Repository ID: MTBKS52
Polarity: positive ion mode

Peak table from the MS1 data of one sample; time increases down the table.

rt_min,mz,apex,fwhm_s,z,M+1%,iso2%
13.18,101.012,1.0e1,10,-,-,-
13.18,137.964,9.1e0,3,-,-,-
13.19,113.020,2.6e1,7,-,-,-
13.20,590.429,9.0e0,5,-,-,-
13.21,165.994,2.5e1,8,-,-,-
13.21,100.015,2.3e1,9,-,-,-
13.22,110.023,2.3e1,20,-,-,-
13.22,340.368,1.0e1,4,-,-,-
13.23,141.963,3.9e1,9,-,-,-
13.23,491.182,3.2e1,7,-,-,-
13.23,223.996,2.3e1,7,-,-,-
13.23,101.074,1.8e1,8,-,-,-
13.23,506.261,1.6e1,5,-,-,-
13.23,149.029,8.3e0,4,-,-,-
13.23,143.965,4.9e1,46,-,-,-
13.23,182.969,3.7e1,6,-,-,-
13.24,115.966,1.9e1,2,-,-,-
13.24,579.214,1.2e1,4,-,-,-
13.24,284.921,1.1e1,6,-,-,-
13.25,304.992,2.4e1,3,-,-,-
13.25,140.998,2.2e1,2,-,-,-
13.25,987.504,1.2e1,3,-,-,-
13.26,302.985,5.7e1,5,-,-,-
13.26,435.256,3.1e1,4,-,-,-
13.26,1021.460,2.0e1,3,-,-,-
13.26,100.011,1.4e1,6,-,-,-
13.27,484.284,2.2e1,4,-,-,-
13.27,145.962,2.0e1,8,-,-,-
13.27,538.191,1.7e1,6,-,-,-
13.27,291.611,1.5e1,6,2,48,-
13.28,417.248,5.6e1,28,-,-,-
13.28,541.197,4.1e1,3,-,-,-
13.28,243.899,2.6e1,3,-,-,-
13.28,492.309,1.1e1,5,-,-,-
13.28,117.961,8.1e0,5,-,-,-
13.28,186.984,3.1e1,7,-,-,-
13.28,973.461,1.6e1,5,-,-,-
13.28,967.562,1.4e1,3,-,-,-
13.28,339.296,8.9e0,5,-,-,-
13.28,713.201,8.1e0,4,-,-,-
13.29,113.018,2.5e1,4,-,-,-
13.30,141.001,3.1e1,7,-,-,-
13.30,536.195,2.5e1,5,-,-,-
13.30,291.117,1.5e1,7,-,-,-
13.31,542.190,1.9e1,9,-,-,-
13.32,338.290,3.5e1,5,-,-,-
13.32,639.127,2.2e1,5,-,-,-
13.32,512.250,1.3e1,5,-,-,-
13.33,918.528,2.0e1,3,-,-,-
13.33,619.101,9.1e0,4,-,-,-
13.34,270.606,2.5e1,8,-,-,-
13.34,153.960,1.1e1,4,-,-,-
13.35,484.298,2.5e1,6,-,-,-
13.35,473.272,2.0e1,5,-,-,-
13.35,300.994,1.9e1,6,-,-,-
13.35,1021.463,1.7e1,4,-,-,-
13.36,304.981,3.4e1,7,-,-,-
13.36,270.612,2.2e1,4,-,-,-
13.36,685.136,1.5e1,9,-,-,-
13.36,344.014,1.0e1,4,-,-,-
13.37,336.334,3.2e1,6,-,-,-
13.37,467.276,1.6e1,4,-,-,-
13.37,101.013,1.3e1,3,-,-,-
13.39,506.263,2.3e1,7,-,-,-
13.39,511.234,2.0e1,12,-,-,-
13.39,241.894,1.8e1,6,-,-,-
13.39,538.200,1.7e1,7,-,-,-
13.39,641.117,1.0e1,3,-,-,-
13.39,101.512,1.0e1,6,-,-,-
13.39,113.019,2.8e1,7,-,-,-
13.39,487.369,2.5e1,11,-,-,-
13.40,245.886,1.5e1,8,-,-,-
13.40,156.996,1.0e1,6,-,-,-
13.41,138.978,1.0e1,4,-,-,-
13.42,1021.474,1.8e1,6,-,-,-
13.43,484.283,2.3e1,6,-,-,-
13.43,580.231,1.4e1,4,-,-,-
13.44,115.969,2.5e1,10,-,-,-
13.44,138.986,1.0e1,5,-,-,-
13.45,270.106,5.6e1,19,-,-,-
13.45,143.962,4.3e1,3,-,-,-
13.45,113.967,2.1e1,6,-,-,-
13.45,444.344,8.1e0,6,-,-,-
13.47,291.616,2.3e1,5,-,-,-
13.47,241.888,2.0e1,5,-,-,-
13.48,290.621,4.1e1,8,-,-,-
13.48,138.972,1.4e1,4,-,-,-
13.49,579.194,1.9e1,6,-,-,-
13.50,182.969,3.2e1,5,-,-,-
13.50,101.076,2.4e1,26,-,-,-
13.50,482.417,2.3e1,10,-,-,-
13.50,128.959,9.4e0,5,-,-,-
13.50,466.411,1.4e1,7,-,-,-
13.51,110.021,2.5e1,12,-,-,-
13.51,142.997,1.7e1,7,-,-,-
13.51,438.390,1.2e1,4,-,-,-
13.51,918.511,1.0e1,4,-,-,-
13.52,540.198,3.1e1,4,-,-,-
13.55,223.996,2.5e1,13,-,-,-
13.56,491.283,2.4e1,5,-,-,-
13.56,101.014,1.0e1,4,-,-,-
13.56,304.975,2.4e1,6,-,-,-
13.56,186.987,2.3e1,4,-,-,-
13.56,435.268,1.6e1,8,1,34,-
13.57,966.556,1.7e1,6,-,-,-
13.58,113.969,2.2e1,3,-,-,-
13.58,300.989,1.4e1,5,-,-,-
13.58,140.962,1.3e1,5,-,-,-
13.58,918.533,8.1e0,3,-,-,-
13.59,243.892,2.8e1,9,-,-,-
13.59,224.001,2.6e1,6,-,-,-
13.59,115.967,2.2e1,6,-,-,-
13.59,484.269,1.8e1,7,-,-,-
13.59,509.291,1.2e1,3,-,-,-
13.60,418.234,1.0e1,4,-,-,-
13.60,101.018,9.1e0,4,-,-,-
13.61,448.274,3.8e1,8,-,-,-
13.61,511.244,1.6e1,5,-,-,-
13.61,302.984,5.5e1,9,-,-,-
13.62,112.521,3.1e1,10,-,-,-
13.62,145.963,1.9e1,8,-,-,-
13.62,100.016,1.9e1,11,-,-,-
13.62,158.967,1.1e1,4,-,-,-
13.62,137.965,8.1e0,4,-,-,-
13.63,290.620,3.7e1,3,-,-,-
13.63,537.196,3.1e1,5,-,-,-
13.63,304.982,2.0e1,5,-,-,-
13.64,541.199,4.8e1,9,-,-,-
13.64,269.096,1.1e1,3,-,-,-
13.65,313.264,2.2e1,5,-,-,-
13.65,114.019,8.1e0,5,-,-,-
13.66,182.972,3.6e1,8,-,-,-
13.66,534.293,1.7e1,7,-,-,-
13.67,111.524,5.9e1,82,-,-,-
13.67,110.023,2.2e1,19,-,-,-
13.67,165.994,1.9e1,4,-,-,-
13.67,270.603,1.4e1,8,-,-,-
13.67,149.028,8.4e0,3,-,-,-
13.67,100.958,8.1e0,3,-,-,-
13.69,448.267,2.5e1,6,-,-,-
13.69,607.246,1.5e1,4,-,-,-
13.70,540.199,2.2e1,4,-,-,-
13.71,115.970,3.0e1,13,-,-,-
13.71,101.513,1.1e1,5,-,-,-
13.72,377.325,9.1e0,6,-,-,-
13.73,115.966,2.0e1,4,-,-,-
13.74,243.896,3.8e1,10,-,-,-
13.74,125.970,1.2e1,4,-,-,-
13.75,241.886,2.6e1,4,-,-,-
13.76,280.270,2.6e1,7,-,-,-
13.76,141.990,2.3e1,3,-,-,-
13.77,186.990,3.2e1,5,-,-,-
13.77,258.909,9.9e0,5,-,-,-
13.77,263.251,2.2e1,14,-,-,-
13.77,101.509,1.2e1,4,-,-,-
13.77,100.967,8.9e0,5,-,-,-
13.78,245.895,2.2e1,5,-,-,-
13.78,270.098,1.7e1,3,-,-,-
13.78,408.376,1.6e1,5,-,-,-
13.78,438.394,1.5e1,5,-,-,-
13.79,790.612,1.1e1,4,-,-,-
13.79,424.375,9.1e0,6,-,-,-
13.80,143.966,5.9e1,40,-,-,-
13.80,319.303,1.8e1,5,-,-,-
13.80,746.577,1.6e1,5,-,-,-
13.82,140.997,3.9e1,5,-,-,-
13.82,165.995,1.7e1,4,-,-,-
13.82,491.190,1.6e1,5,-,-,-
13.83,101.011,1.4e1,9,-,-,-
13.83,125.973,1.1e1,4,-,-,-
13.83,113.020,3.4e1,23,-,-,-
13.83,186.986,3.3e1,10,-,-,-
13.83,142.996,1.7e1,3,-,-,-
13.83,539.194,1.5e1,6,-,-,-
13.83,493.167,1.0e1,4,-,-,-
13.84,241.890,2.3e1,4,-,-,-
13.84,385.304,1.3e1,4,-,-,-
13.85,165.990,1.9e1,6,-,-,-
13.85,102.094,1.0e1,8,-,-,-
13.86,452.410,2.0e1,5,-,-,-
13.86,438.391,1.5e1,4,-,-,-
13.86,102.134,1.0e1,7,-,-,-
13.86,114.016,9.1e0,7,-,-,-
13.88,141.993,2.7e1,8,-,-,-
13.88,182.969,3.8e1,5,-,-,-
13.88,417.245,3.0e1,6,-,-,-
13.89,286.906,1.0e1,4,-,-,-
13.90,101.967,9.7e0,6,-,-,-
13.90,128.955,8.1e0,5,-,-,-
13.91,466.427,7.9e0,5,-,-,-
13.93,141.001,4.2e1,22,-,-,-
13.94,702.555,1.0e1,4,-,-,-
13.95,145.961,2.8e1,26,-,-,-
13.95,337.283,2.7e1,4,-,-,-
13.96,113.020,3.3e1,19,-,-,-
13.96,417.253,2.5e1,6,-,-,-
13.96,154.976,1.3e1,6,-,-,-
13.96,114.023,1.0e1,6,-,-,-
13.97,435.266,9.1e0,5,-,-,-
13.98,110.021,2.2e1,6,-,-,-
13.98,241.896,2.0e1,3,-,-,-
13.99,115.973,2.4e1,7,-,-,-
13.99,101.511,1.4e1,19,-,-,-
13.99,286.918,1.0e1,5,-,-,-
13.99,243.895,4.4e1,4,-,-,-
14.00,182.973,4.7e1,15,-,-,-
14.00,284.920,2.4e1,5,-,-,-
14.01,337.279,3.4e1,5,-,-,-
14.01,101.074,2.1e1,14,-,-,-
14.01,101.014,1.6e1,6,-,-,-
14.02,443.336,1.1e1,5,-,-,-
14.02,619.445,1.0e1,4,-,-,-
14.03,113.968,1.6e1,6,-,-,-
14.03,117.964,1.4e1,7,-,-,-
14.04,270.610,1.3e1,4,-,-,-
14.04,540.448,1.3e1,7,-,-,-
14.05,110.026,1.5e1,4,-,-,-
14.06,142.994,1.7e1,17,-,-,-
14.06,114.017,1.3e1,4,-,-,-
14.07,101.076,2.7e1,23,-,-,-
14.07,186.989,2.6e1,10,-,-,-
14.07,965.539,1.7e1,3,-,-,-
14.07,790.605,1.2e1,6,-,-,-
14.09,353.337,2.8e1,5,-,-,-
14.09,703.547,8.1e0,2,-,-,-
14.10,337.152,4.2e1,5,-,-,-
14.10,100.019,1.8e1,7,-,-,-
14.10,483.279,5.8e1,17,-,-,-
14.10,243.889,3.3e1,4,-,-,-
14.10,570.471,2.4e1,6,-,-,-
14.10,746.575,1.8e1,6,-,-,-
14.10,291.614,1.1e1,6,-,-,-
14.10,502.232,9.1e0,5,-,-,-
14.10,111.983,8.1e0,5,-,-,-
14.11,339.161,1.2e1,3,-,-,-
14.11,466.428,1.1e1,5,-,-,-
14.12,506.266,2.1e1,8,-,-,-
14.12,947.527,8.1e0,5,-,-,-
14.13,337.161,4.8e1,8,-,-,-
14.13,112.521,3.3e1,44,-,-,-
14.14,184.995,4.8e1,4,-,-,-
14.14,302.982,2.0e1,7,-,-,-
14.14,338.153,1.4e1,3,-,-,-
14.14,102.099,9.9e0,9,-,-,-
14.15,271.100,4.2e1,8,-,-,-
14.15,290.619,2.8e1,8,-,-,-
14.15,606.617,1.0e1,4,-,-,-
14.16,110.021,2.0e1,9,-,-,-
14.16,353.326,1.7e1,6,-,-,-
14.16,284.922,2.2e1,14,-,-,-
14.18,138.982,1.3e1,6,-,-,-
14.18,378.372,1.3e1,5,-,-,-
14.19,100.016,2.2e1,7,-,-,-
14.19,235.173,9.1e0,5,-,-,-
14.20,261.236,1.3e1,3,-,-,-
14.20,101.016,1.2e1,4,-,-,-
14.20,101.513,1.2e1,6,-,-,-
14.20,117.961,1.1e1,6,-,-,-
14.21,243.893,4.4e1,12,-,-,-
14.21,540.210,3.5e1,14,-,-,-
14.21,270.602,2.4e1,8,-,-,-
14.21,256.924,1.2e1,3,-,-,-
14.21,286.911,9.1e0,4,-,-,-
14.21,101.509,1.1e1,6,-,-,-
14.22,145.965,2.5e1,4,-,-,-
14.22,300.985,9.1e0,4,-,-,-
14.22,137.972,8.1e0,6,-,-,-
14.23,115.972,2.3e1,7,-,-,-
14.25,141.990,3.2e1,6,-,-,-
14.25,506.262,2.1e1,3,-,-,-
14.25,182.195,9.1e0,6,-,-,-
14.26,290.618,2.7e1,9,-,-,-
14.26,685.136,1.6e1,3,-,-,-
14.26,536.538,8.1e0,3,-,-,-
14.27,467.288,4.9e1,8,-,-,-
14.27,314.283,4.1e1,3,-,-,-
14.27,145.961,2.6e1,10,-,-,-
14.27,492.463,1.5e1,10,-,-,-
14.27,183.974,9.1e0,4,-,-,-
14.27,154.968,1.2e1,8,-,-,-
14.28,543.217,2.7e1,5,-,-,-
14.28,639.145,2.6e1,4,-,-,-
14.28,967.560,2.1e1,7,-,-,-
14.30,271.103,4.2e1,18,-,-,-
14.30,270.605,2.6e1,11,-,-,-
14.30,965.574,1.9e1,5,-,-,-
14.30,682.139,1.0e1,6,-,-,-
14.31,618.613,8.1e0,6,-,-,-
14.32,1023.489,1.2e1,6,-,-,-
14.32,502.218,9.1e0,4,-,-,-
14.32,102.130,8.6e0,5,-,-,-
14.33,449.274,5.0e1,6,-,-,-
14.33,312.269,2.3e1,6,-,-,-
14.33,304.986,1.9e1,4,-,-,-
14.33,682.167,1.0e1,4,-,-,-
14.33,494.478,1.0e1,8,-,-,-
14.33,989.575,9.1e0,9,-,-,-
14.34,687.147,1.9e1,6,-,-,-
14.34,702.541,9.2e0,5,-,-,-
14.34,114.017,8.6e0,8,-,-,-
14.35,182.972,4.1e1,4,-,-,-
14.36,968.555,1.8e1,6,-,-,-
14.36,101.014,1.2e1,5,-,-,-
14.37,186.988,3.0e1,4,-,-,-
14.37,969.579,1.4e1,8,-,-,-
14.37,417.249,9.1e0,4,-,-,-
14.37,966.540,9.1e0,8,-,-,-
14.38,286.919,1.2e1,3,-,-,-
14.38,243.891,4.4e1,5,-,-,-
14.38,543.222,2.8e1,3,-,-,-
14.38,304.979,2.5e1,4,-,-,-
14.38,537.199,1.6e1,4,-,-,-
14.39,399.326,1.6e1,6,-,-,-
14.39,113.970,1.5e1,8,-,-,-
14.40,485.296,5.8e1,8,-,-,-
14.40,449.282,5.5e1,5,-,-,-
14.40,100.014,2.1e1,8,-,-,-
14.40,486.312,1.5e1,3,-,-,-
14.40,552.554,1.1e1,6,-,-,-
14.40,513.242,9.1e0,3,-,-,-
14.40,1024.476,8.1e0,2,-,-,-
14.42,243.896,5.1e1,5,-,-,-
14.42,512.240,1.2e1,3,-,-,-
14.42,272.107,1.2e1,9,-,-,-
14.43,184.989,4.9e1,3,-,-,-
14.43,967.562,2.3e1,7,-,-,-
14.43,101.513,1.0e1,11,-,-,-
14.43,682.153,9.4e0,3,-,-,-
14.43,102.095,9.1e0,4,-,-,-
14.43,1025.455,9.1e0,4,-,-,-
14.43,302.987,5.7e1,17,-,-,-
14.43,182.971,4.2e1,3,-,-,-
14.43,141.001,4.1e1,9,-,-,-
14.43,115.966,1.8e1,7,-,-,-
14.43,102.134,1.0e1,3,-,-,-
14.44,369.191,1.1e1,5,-,-,-
14.45,241.893,2.0e1,4,-,-,-
14.45,969.555,1.5e1,5,1,40,-
14.45,113.965,1.4e1,4,-,-,-
14.45,580.599,1.1e1,5,-,-,-
14.46,291.621,2.3e1,8,-,-,-
14.46,579.201,9.1e0,4,-,-,-
14.47,223.997,3.3e1,12,-,-,-
14.47,687.134,1.7e1,3,-,-,-
14.48,485.294,5.5e1,11,-,-,-
14.48,449.270,5.1e1,7,-,-,-
14.48,290.614,2.5e1,9,-,-,-
14.48,165.996,1.5e1,7,-,-,-
14.48,520.489,1.4e1,3,-,-,-
14.48,618.619,1.0e1,5,-,-,-
14.49,102.136,1.2e1,4,-,-,-
14.49,685.143,1.9e1,3,-,-,-
14.49,564.555,9.1e0,6,-,-,-
14.50,113.969,1.0e1,6,-,-,-
14.51,448.265,5.8e1,17,-,-,-
14.51,145.962,2.5e1,8,-,-,-
14.51,102.103,8.1e0,3,-,-,-
14.52,243.892,4.1e1,4,-,-,-
14.52,483.286,3.3e1,6,-,-,-
14.52,312.272,2.1e1,3,-,-,-
14.52,630.598,1.0e1,8,-,-,-
14.53,540.214,3.0e1,7,-,-,-
14.53,578.207,1.6e1,5,-,-,-
14.53,149.029,9.1e0,7,-,-,-
14.54,449.283,5.3e1,5,-,-,-
14.54,967.553,1.7e1,7,-,-,-
14.55,639.142,2.4e1,5,-,-,-
14.55,641.143,1.4e1,5,-,-,-
14.55,608.626,9.1e0,5,-,-,-
14.56,141.989,3.7e1,10,-,-,-
14.56,544.205,1.0e1,4,-,-,-
14.57,485.301,5.4e1,4,-,-,-
14.57,245.887,2.3e1,5,-,-,-
14.57,494.481,1.7e1,3,-,-,-
14.57,606.599,1.1e1,5,-,-,-
14.58,542.209,2.5e1,10,-,-,-
14.58,468.296,1.8e1,5,-,-,-
14.58,142.994,1.8e1,8,-,-,-
14.58,1023.478,1.5e1,3,-,-,-
14.59,257.278,5.1e1,4,-,-,-
14.59,101.073,2.6e1,6,-,-,-
14.59,270.607,2.3e1,3,-,-,-
14.59,145.956,1.8e1,5,-,-,-
14.59,582.227,1.1e1,3,-,-,-
14.60,186.989,3.3e1,4,-,-,-
14.60,112.525,2.6e1,4,-,-,-
14.60,588.566,1.2e1,3,-,-,-
14.60,508.289,1.8e1,6,-,-,-
14.60,496.502,1.3e1,5,-,-,-
14.60,608.606,1.2e1,3,-,-,-
14.60,512.527,1.0e1,7,-,-,-
14.61,540.211,3.3e1,10,-,-,-
14.61,110.023,1.9e1,8,-,-,-
14.61,137.967,1.2e1,7,-,-,-
14.61,632.618,9.1e0,5,-,-,-
14.62,271.104,3.3e1,11,-,-,-
14.62,969.598,1.4e1,3,-,-,-
14.62,620.597,1.0e1,4,-,-,-
14.62,315.298,9.5e0,7,-,-,-
14.62,644.600,8.1e0,3,-,-,-
